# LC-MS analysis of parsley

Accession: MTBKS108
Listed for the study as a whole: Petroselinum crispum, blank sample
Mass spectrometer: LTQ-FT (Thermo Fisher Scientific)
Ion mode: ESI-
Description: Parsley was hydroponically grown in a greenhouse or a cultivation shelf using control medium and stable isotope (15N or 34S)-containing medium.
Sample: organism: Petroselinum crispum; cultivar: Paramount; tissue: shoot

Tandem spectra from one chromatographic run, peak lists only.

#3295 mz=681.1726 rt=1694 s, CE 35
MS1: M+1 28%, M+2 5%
237.1407   19
305.3249   17
361.2166   17
399.2746   15
443.3425   100
456.3326   13
501.3045   22
519.4252   22
548.2836   15
550.8708   24
589.2195   16
621.3875   23
635.8991   13
637.0916   16
647.1894   16
651.0109   13
662.4539   42
663.4333   67

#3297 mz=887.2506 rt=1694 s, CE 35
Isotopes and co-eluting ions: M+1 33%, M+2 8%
443.1353   55
444.1209   78
498.3692   15
539.3314   32
543.7726   30
553.9131   23
626.0192   17
629.0119   10
645.2069   100
650.0374   11
660.1265   10
787.4354   36
844.3140   61
858.4103   10
870.1008   43

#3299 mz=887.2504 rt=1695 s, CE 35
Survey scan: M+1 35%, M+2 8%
302.1380   9
376.7727   4
417.1351   5
443.1194   100
455.3716   4
511.1621   4
513.3033   3
522.1994   15
659.2989   6
675.4155   4
689.1733   7
725.7891   10
794.9866   34
805.2110   19
843.3499   14
850.4101   10
868.7404   48
869.3819   3

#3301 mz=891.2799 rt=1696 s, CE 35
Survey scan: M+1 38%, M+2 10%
398.2914   7
443.0928   100
517.5851   9
563.3118   9
569.9267   13
583.0678   10
617.8107   10
640.4028   8
714.0671   6
769.6308   12
775.1713   13
782.8845   11
802.6626   7
831.3070   9
861.7029   26
871.9662   21
873.2946   75

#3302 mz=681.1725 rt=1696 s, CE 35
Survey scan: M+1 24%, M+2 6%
230.9676   44
284.1008   32
367.2714   26
407.2938   34
443.3617   100
447.0445   57
473.4071   27
501.2202   27
505.4188   26
522.2974   46
552.1106   41
557.9294   25
563.2125   37
616.2099   25
637.2480   41
643.4182   25
650.1639   56
663.5366   33

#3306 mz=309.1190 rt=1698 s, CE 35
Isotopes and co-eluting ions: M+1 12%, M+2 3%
100.9070   9
113.0042   8
118.9852   12
142.9201   14
145.0126   14
146.0908   40
161.0026   9
179.0197   35
217.1826   55
219.1532   7
224.9809   20
237.0101   13
243.1578   12
245.2192   35
249.0071   4
263.1564   100
265.0528   9
291.2168   8

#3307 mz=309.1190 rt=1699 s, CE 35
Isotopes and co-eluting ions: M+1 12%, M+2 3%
265.1719   100

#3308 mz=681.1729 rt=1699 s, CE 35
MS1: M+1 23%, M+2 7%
233.0053   15
285.1199   27
414.9697   22
431.3284   16
447.2058   15
491.3945   21
499.3070   25
500.0859   20
507.2786   35
552.3190   13
563.9550   16
618.2405   21
635.1475   18
636.4841   23
637.3387   86
662.0805   15
663.3057   100
664.3819   15

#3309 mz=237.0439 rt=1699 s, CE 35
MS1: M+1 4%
74.9474   3
136.9329   100
175.0930   3
219.1152   6
221.0931   6

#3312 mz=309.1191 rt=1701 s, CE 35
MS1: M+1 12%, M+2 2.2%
101.0100   5
119.0072   7
129.1324   6
131.0377   4
143.1292   9
145.0307   7
146.0989   29
160.8978   6
179.0248   30
217.0332   45
219.1883   7
224.9981   17
237.1266   8
243.1271   9
245.2213   25
263.0911   100
265.1934   5
291.2691   7

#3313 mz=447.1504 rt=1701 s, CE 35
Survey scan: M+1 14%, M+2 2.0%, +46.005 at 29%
293.0746   19
294.2103   23
353.2203   3
354.2249   2
430.0845   100

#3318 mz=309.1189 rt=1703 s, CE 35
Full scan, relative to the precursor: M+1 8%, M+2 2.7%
101.1089   8
112.9865   9
119.0114   16
128.8945   4
143.1334   9
145.0502   13
146.0869   27
161.0499   6
178.9575   35
181.1050   9
217.1282   35
225.0233   23
237.1530   7
243.2456   11
245.1611   27
263.0996   100
265.2073   9
291.2368   8

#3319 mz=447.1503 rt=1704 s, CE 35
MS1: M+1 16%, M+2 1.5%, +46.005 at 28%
293.1904   22
294.0577   25
354.1818   5
430.1075   100

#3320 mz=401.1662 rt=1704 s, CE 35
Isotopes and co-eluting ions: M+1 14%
265.1486   41
324.8856   35
355.2246   100
383.1957   5

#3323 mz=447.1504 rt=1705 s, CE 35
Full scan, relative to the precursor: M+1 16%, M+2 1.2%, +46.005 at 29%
233.1635   3
293.1445   43
353.0705   5
429.1567   100

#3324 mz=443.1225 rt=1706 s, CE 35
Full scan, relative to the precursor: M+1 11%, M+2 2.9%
157.0331   3
175.0362   4
251.1013   9
363.1962   2
397.3455   4
407.2112   2
425.1621   100

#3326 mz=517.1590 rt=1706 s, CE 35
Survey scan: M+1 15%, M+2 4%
305.2363   2
307.1701   3
323.2188   19
419.2054   4
437.2465   2
457.2926   2
463.2610   3
471.2286   2
481.1899   9
499.2333   100

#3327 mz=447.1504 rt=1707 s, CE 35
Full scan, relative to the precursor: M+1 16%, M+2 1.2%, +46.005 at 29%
293.1311   18
294.1599   24
354.2511   2
430.0898   100

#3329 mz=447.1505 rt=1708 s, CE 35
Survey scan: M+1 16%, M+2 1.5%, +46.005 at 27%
233.1987   2
293.2018   42
353.2369   4
429.1715   100

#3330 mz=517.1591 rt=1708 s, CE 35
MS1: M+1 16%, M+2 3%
305.0493   3
307.2209   3
323.0944   19
419.2167   6
437.1898   2
457.1779   2
471.2349   2
481.2234   9
499.1752   100

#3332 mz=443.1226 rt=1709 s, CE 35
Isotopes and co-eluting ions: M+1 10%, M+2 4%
156.9874   2
175.0850   3
249.2046   2
251.1953   9
363.1847   2
383.1225   3
407.1376   3
425.1991   100

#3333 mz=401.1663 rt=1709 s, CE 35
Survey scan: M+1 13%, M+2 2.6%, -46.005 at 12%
181.1599   2
239.1129   2
265.1175   44
309.2059   2
324.9292   35
355.1590   100
383.0207   5

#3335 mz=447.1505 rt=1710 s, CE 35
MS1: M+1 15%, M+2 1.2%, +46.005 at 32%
233.1325   3
293.0558   45
353.1587   4
429.0990   100

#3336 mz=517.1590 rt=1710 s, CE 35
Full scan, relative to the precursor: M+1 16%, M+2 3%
305.1751   3
323.0581   21
419.2261   4
457.3018   3
481.2181   10
499.2049   100

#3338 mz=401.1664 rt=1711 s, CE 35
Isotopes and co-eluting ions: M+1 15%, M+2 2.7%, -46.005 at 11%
181.0499   3
209.1638   3
248.9009   3
265.1778   29
278.9969   3
325.0190   30
355.2157   100
357.1067   4
383.0612   4

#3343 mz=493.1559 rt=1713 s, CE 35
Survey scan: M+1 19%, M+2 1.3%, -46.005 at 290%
149.0748   18
191.0319   16
197.0478   19
251.0523   4
253.0638   6
271.1141   24
291.1632   36
293.2437   13
305.9487   5
327.0072   5
343.2301   12
361.1802   13
374.9572   6
427.2400   14
433.2868   4
447.1801   11
459.1435   10
475.2690   100

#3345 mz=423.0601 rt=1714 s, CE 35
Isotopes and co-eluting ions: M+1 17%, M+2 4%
119.0673   3
163.0309   3
181.1120   6
199.0132   90
214.9881   30
243.0343   14
261.1057   100
343.1249   13
357.9048   3
376.0429   13
377.1803   3
379.1780   2
404.3346   3

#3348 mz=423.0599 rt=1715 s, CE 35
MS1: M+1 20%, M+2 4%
119.0794   3
163.0778   2
181.0729   6
199.0223   92
215.0677   31
242.9461   13
261.0340   100
303.1352   2
343.1579   10
358.0563   2
376.0243   9
379.1758   3

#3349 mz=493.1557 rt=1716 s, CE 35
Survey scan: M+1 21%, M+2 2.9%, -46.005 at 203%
148.9094   15
197.1429   20
271.0836   65
291.0789   64
293.1732   12
343.1828   11
361.1245   12
367.2207   9
373.0468   10
374.8907   22
397.1584   12
403.1994   9
427.4425   21
437.7633   7
447.0479   7
449.1451   21
457.1229   12
475.3263   100

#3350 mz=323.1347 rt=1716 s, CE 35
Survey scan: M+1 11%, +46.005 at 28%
97.0033   3
100.9475   20
113.0017   68
119.0463   53
125.0354   11
130.9249   15
143.0294   100
148.9318   13
160.9350   47
178.9089   88
216.8157   3
219.0598   7
237.0476   13
263.1571   25
279.2408   5
293.2092   38
295.0389   3
305.1399   50

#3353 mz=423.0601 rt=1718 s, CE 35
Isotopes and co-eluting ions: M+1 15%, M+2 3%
119.0314   3
181.0652   6
199.1173   89
214.9668   32
242.8706   13
261.0255   100
343.2266   12
357.8125   2
375.9435   5
377.1426   3
379.2240   3
405.2085   2

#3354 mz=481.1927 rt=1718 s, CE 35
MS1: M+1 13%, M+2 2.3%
161.0763   9
178.9757   35
231.0195   9
256.9685   9
318.8560   13
323.1151   14
361.0908   42
363.2136   100
371.1387   9
388.9049   12
391.0675   18
419.2534   8
421.3899   15
435.1244   14
437.0829   29
451.1023   12
463.1689   52
464.1866   12

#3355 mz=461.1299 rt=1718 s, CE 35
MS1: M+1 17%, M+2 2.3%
161.1067   5
285.0853   13
298.9985   4
414.2607   2
417.1573   100
443.1980   18

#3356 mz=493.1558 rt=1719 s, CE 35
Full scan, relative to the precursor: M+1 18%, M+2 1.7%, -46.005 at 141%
148.8958   11
195.1296   7
197.2343   11
233.0021   6
253.1971   14
271.0561   41
291.0725   36
293.0553   18
331.3374   7
343.2218   7
367.0563   7
371.3521   6
373.3323   17
374.8124   11
421.1370   6
447.1957   7
448.8273   7
475.2159   100

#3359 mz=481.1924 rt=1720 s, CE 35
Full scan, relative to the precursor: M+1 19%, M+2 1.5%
159.0900   4
179.0064   100
257.3245   5
282.8557   5
319.0794   4
326.2822   7
341.1212   5
345.3715   11
359.3131   9
361.0651   73
363.2856   69
391.3988   13
429.3771   7
437.2769   7
446.2962   25
447.1439   7
463.3990   66
464.2748   7

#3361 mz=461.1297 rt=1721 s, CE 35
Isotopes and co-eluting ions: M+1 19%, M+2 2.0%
161.0471   4
285.1382   13
299.0191   5
417.2374   100
443.1482   19

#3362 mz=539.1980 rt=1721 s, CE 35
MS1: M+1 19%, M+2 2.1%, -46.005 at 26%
495.3035   100
497.2361   2
523.3254   3

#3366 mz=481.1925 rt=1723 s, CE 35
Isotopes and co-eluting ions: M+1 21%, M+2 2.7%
154.1421   7
156.9690   7
179.0114   74
246.2431   13
251.1162   12
319.1122   24
351.3060   11
359.1302   17
361.1357   100
363.1359   58
365.7409   14
371.2591   7
403.1507   15
420.5015   9
435.0432   11
437.1568   30
446.0681   12
463.1703   34

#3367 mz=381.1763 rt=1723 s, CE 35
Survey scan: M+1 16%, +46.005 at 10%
217.1008   3
218.0984   4
240.9446   30
246.9424   3
290.9951   3
321.2102   4
335.1501   100
335.7552   4
337.3375   10
354.0560   3
363.1573   8

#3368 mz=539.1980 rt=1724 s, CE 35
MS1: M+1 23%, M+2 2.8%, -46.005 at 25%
379.2363   6
495.1713   100

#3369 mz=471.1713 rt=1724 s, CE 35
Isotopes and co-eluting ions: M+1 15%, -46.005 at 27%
145.1229   11
156.8782   37
161.1219   20
175.1127   42
258.0752   10
295.3117   53
309.2622   17
339.1218   14
353.2347   93
391.1902   23
407.3520   13
411.2429   100
413.2928   19
425.0506   40
427.0694   35
435.3617   16
453.2249   96
454.1620   10

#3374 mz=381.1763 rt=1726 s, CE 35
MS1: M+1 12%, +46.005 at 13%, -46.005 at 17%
152.9796   3
199.9756   3
201.2449   3
211.0321   4
219.0665   5
241.0744   40
261.0797   2
277.1589   10
291.0869   5
303.3242   2
309.1949   5
316.8682   2
320.0717   6
333.6617   4
335.2971   100
363.2148   42
366.1855   7

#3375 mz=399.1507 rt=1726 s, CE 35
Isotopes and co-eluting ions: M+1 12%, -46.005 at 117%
160.8369   3
175.1638   6
192.9533   4
219.1229   13
237.0269   55
265.1151   10
266.1121   15
267.1854   17
305.1005   2
335.1926   5
353.2397   100
363.1351   5
381.0703   29

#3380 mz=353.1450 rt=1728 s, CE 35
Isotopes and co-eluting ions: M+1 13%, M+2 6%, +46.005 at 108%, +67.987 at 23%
160.9312   10
221.1201   100

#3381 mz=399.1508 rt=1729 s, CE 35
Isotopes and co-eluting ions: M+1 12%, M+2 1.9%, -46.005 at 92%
175.0751   2
219.1007   7
237.0627   26
265.1115   8
266.1577   7
267.2490   9
327.0157   2
353.2572   100
363.1067   2
381.1958   10

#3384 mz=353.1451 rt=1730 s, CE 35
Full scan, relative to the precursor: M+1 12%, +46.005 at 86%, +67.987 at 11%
159.0453   2
160.9887   10
221.0462   100
233.0663   3
335.2594   2

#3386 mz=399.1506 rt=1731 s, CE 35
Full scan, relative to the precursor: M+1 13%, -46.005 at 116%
191.0381   2
237.0545   29
257.0853   3
266.2074   10
267.1528   4
323.2394   3
339.1475   2
353.2847   100
357.0290   3
363.1253   3
381.1442   16
382.0610   2

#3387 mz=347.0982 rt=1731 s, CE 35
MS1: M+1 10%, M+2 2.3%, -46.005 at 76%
161.0963   4
166.0209   96
167.1202   19
182.1501   29
183.0737   7
226.1907   7
301.1747   100
328.0333   19
329.0672   8

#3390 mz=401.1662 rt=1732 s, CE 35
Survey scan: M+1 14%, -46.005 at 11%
181.1183   4
209.2301   4
237.0873   3
249.1189   5
265.0845   3
279.1207   4
355.1947   100
357.2373   3
383.1949   2

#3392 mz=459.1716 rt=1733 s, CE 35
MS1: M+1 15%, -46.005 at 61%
178.9154   3
293.1394   14
318.2259   3
320.7505   3
339.1624   4
341.1373   8
357.1533   3
411.0608   2
413.2864   100
415.4625   4
441.2915   4

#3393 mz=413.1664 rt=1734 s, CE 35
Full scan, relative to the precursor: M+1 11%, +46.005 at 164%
161.0744   15
233.0586   4
281.1336   100
293.0277   7
369.2658   4

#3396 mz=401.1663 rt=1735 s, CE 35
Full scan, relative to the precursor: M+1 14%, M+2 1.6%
181.0648   5
209.1228   4
249.1085   5
265.0975   4
279.1649   4
355.1637   100
383.2107   3

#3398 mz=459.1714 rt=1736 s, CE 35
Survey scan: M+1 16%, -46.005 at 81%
185.9619   2
239.0835   2
269.2865   3
293.0857   5
295.2485   4
297.1033   16
301.1617   4
341.1394   10
345.4141   5
355.3079   3
358.9709   7
384.9189   3
395.0751   4
401.3421   3
413.3344   100
414.1334   2
441.2019   5

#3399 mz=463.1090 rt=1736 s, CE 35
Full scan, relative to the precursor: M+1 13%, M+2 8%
149.9968   2
166.9921   7
168.0397   20
169.0514   7
179.1178   5
210.9802   2
223.0335   4
269.1742   7
287.1710   10
301.1849   19
313.1476   8
331.1382   100
343.0747   3
373.1465   2
417.0704   9
418.4536   2
419.1693   6
445.1560   51

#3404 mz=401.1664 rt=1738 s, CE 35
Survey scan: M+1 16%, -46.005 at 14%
146.9878   5
181.0452   13
191.1546   3
207.2481   3
209.0670   12
237.1005   6
249.1287   15
265.1280   8
279.1560   11
303.2931   3
324.9612   3
355.2026   100
357.1935   11
383.2606   6
384.0859   3

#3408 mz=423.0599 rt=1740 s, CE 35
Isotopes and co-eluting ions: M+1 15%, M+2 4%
119.0538   3
181.0280   5
199.0025   88
214.9969   29
242.9735   12
261.0128   100
343.2170   14
379.1674   2
405.2446   2

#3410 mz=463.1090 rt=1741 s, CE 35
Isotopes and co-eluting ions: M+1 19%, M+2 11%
149.0171   2
150.1251   3
167.0064   10
167.9827   16
169.0721   6
179.0053   5
211.1673   3
223.0599   4
269.1698   7
287.1020   14
299.0353   2
301.0857   6
312.9979   7
331.0698   100
343.1826   4
416.9209   11
419.1737   7
445.1517   61

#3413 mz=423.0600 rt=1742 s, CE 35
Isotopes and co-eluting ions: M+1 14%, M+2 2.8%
118.9199   3
163.0914   3
181.1089   7
199.0096   89
215.0616   33
243.0079   16
261.0391   100
343.1393   13
379.2287   2

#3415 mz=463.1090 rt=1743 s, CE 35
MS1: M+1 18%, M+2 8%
149.9774   2
150.9938   2
166.9931   8
168.0518   19
168.9866   6
179.0748   3
211.1107   2
222.9548   4
269.1659   7
287.1545   9
301.2352   3
313.0817   6
331.1572   100
343.1088   3
373.1653   2
417.1671   6
419.1026   6
445.1075   51

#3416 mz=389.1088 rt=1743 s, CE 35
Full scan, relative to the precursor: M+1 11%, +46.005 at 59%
164.0973   2
179.0342   4
197.1003   35
227.0417   100
359.2072   44
